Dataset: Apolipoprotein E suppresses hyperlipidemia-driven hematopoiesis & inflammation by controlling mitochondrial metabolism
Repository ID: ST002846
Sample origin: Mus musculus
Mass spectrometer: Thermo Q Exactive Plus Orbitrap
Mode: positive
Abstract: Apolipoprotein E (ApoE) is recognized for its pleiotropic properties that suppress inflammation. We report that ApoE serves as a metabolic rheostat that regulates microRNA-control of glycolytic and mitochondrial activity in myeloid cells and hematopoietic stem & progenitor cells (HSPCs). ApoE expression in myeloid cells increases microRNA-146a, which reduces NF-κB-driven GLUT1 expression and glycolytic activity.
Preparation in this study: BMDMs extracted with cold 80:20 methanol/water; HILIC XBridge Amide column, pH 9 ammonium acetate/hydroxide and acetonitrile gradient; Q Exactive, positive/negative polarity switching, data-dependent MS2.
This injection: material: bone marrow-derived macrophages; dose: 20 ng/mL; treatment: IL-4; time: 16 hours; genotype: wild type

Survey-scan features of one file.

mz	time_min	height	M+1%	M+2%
279.0995	3.20	5.6e5	-	-
586.4520	3.20	4.8e5	-	-
505.3137	3.20	4.7e5	-	-
216.1594	3.20	4.4e5	-	-
287.1621	3.20	4.2e5	-	-
723.4630	3.20	4.1e5	-	-
171.1379	3.20	4.1e5	-	-
299.1960	3.20	3.7e5	-	-
195.1379	3.20	3.5e5	-	-
443.2223	3.20	3.3e5	-	-
263.1255	3.20	3.0e5	-	-
343.2588	3.20	2.7e5	-	-
313.1771	3.20	2.7e5	-	-
371.2190	3.20	2.4e5	-	-
432.2379	3.20	2.4e5	-	-
297.2041	3.20	2.3e5	-	-
367.2105	3.20	2.2e5	-	-
339.1931	3.20	1.4e5	-	-
387.1926	3.22	1.4e6	-	-
305.2685	3.22	1.2e6	-	-
271.1905	3.22	1.2e6	23	-
244.1544	3.22	1.1e6	-	-
413.2116	3.22	9.6e5	-	-
345.1308	3.22	9.5e5	-	-
429.1856	3.22	9.4e5	-	-
309.1462	3.22	8.8e5	-	-
688.5185	3.22	8.3e5	-	-
292.2483	3.22	8.2e5	-	-
343.1876	3.22	7.9e5	-	-
732.5449	3.22	6.7e5	-	-
528.4104	3.22	6.4e5	-	-
267.1229	3.22	6.1e5	-	-
329.1569	3.22	5.9e5	-	-
702.5343	3.22	5.8e5	-	-
709.4478	3.22	5.8e5	-	-
267.1954	3.22	5.8e5	-	-
280.2119	3.22	5.7e5	-	-
753.4729	3.22	5.3e5	-	-
572.4362	3.22	5.0e5	-	-
227.1278	3.22	4.7e5	-	-
616.4613	3.22	4.7e5	-	-
327.2508	3.22	4.6e5	-	-
746.5612	3.22	4.6e5	-	-
549.3398	3.22	4.5e5	-	-
630.4777	3.22	4.4e5	-	-
343.2237	3.22	4.4e5	-	-
225.1847	3.22	4.3e5	-	-
344.2428	3.22	4.1e5	-	-
307.1753	3.22	4.1e5	-	-
275.2217	3.22	3.9e5	-	-
348.2743	3.22	3.9e5	-	-
310.2372	3.22	3.6e5	-	-
287.2581	3.22	3.4e5	-	-
767.4891	3.22	3.4e5	-	-
308.1852	3.22	3.3e5	-	-
239.1279	3.22	3.2e5	-	-
315.2527	3.22	3.1e5	-	-
283.1515	3.22	3.0e5	-	-
243.1955	3.22	2.8e5	-	-
265.0838	3.22	2.8e5	-	-
355.2454	3.22	2.8e5	-	-
263.1854	3.22	2.5e5	-	-
336.2382	3.22	2.4e5	-	-
256.1545	3.22	2.1e5	-	-
237.1486	3.22	1.7e5	-	-
291.2530	3.25	1.7e6	-	-
296.2431	3.25	1.1e6	-	-
244.2271	3.25	5.9e5	-	-
340.2690	3.25	5.9e5	-	-
313.2357	3.25	5.7e5	-	-
278.2327	3.25	5.2e5	-	-
211.1692	3.25	4.9e5	-	-
334.2586	3.25	4.7e5	-	-
250.1779	3.25	4.7e5	-	-
357.2615	3.25	4.6e5	-	-
273.2425	3.25	4.5e5	-	-
776.5705	3.25	4.5e5	-	-
303.0968	3.25	4.0e5	-	-
336.2741	3.25	3.9e5	-	-
290.2327	3.25	3.8e5	-	-
797.4998	3.25	3.7e5	-	-
301.2373	3.25	3.6e5	-	-
335.2787	3.25	3.6e5	-	-
199.1328	3.25	3.5e5	-	-
290.1963	3.25	3.5e5	-	-
264.1807	3.25	3.5e5	-	-
253.1798	3.25	3.4e5	-	-
637.3908	3.25	3.4e5	-	-
304.2481	3.25	3.3e5	-	-
216.1382	3.25	3.2e5	-	-
266.1518	3.25	3.2e5	-	-
229.1798	3.25	3.2e5	-	-
339.2138	3.25	3.2e5	-	-
304.2117	3.25	3.1e5	-	-
202.1437	3.25	3.0e5	-	-
355.1879	3.25	2.9e5	-	-
371.2775	3.25	2.9e5	-	-
261.2060	3.25	2.9e5	-	-
659.4791	3.25	2.6e5	-	-
289.0685	3.25	2.6e5	-	-
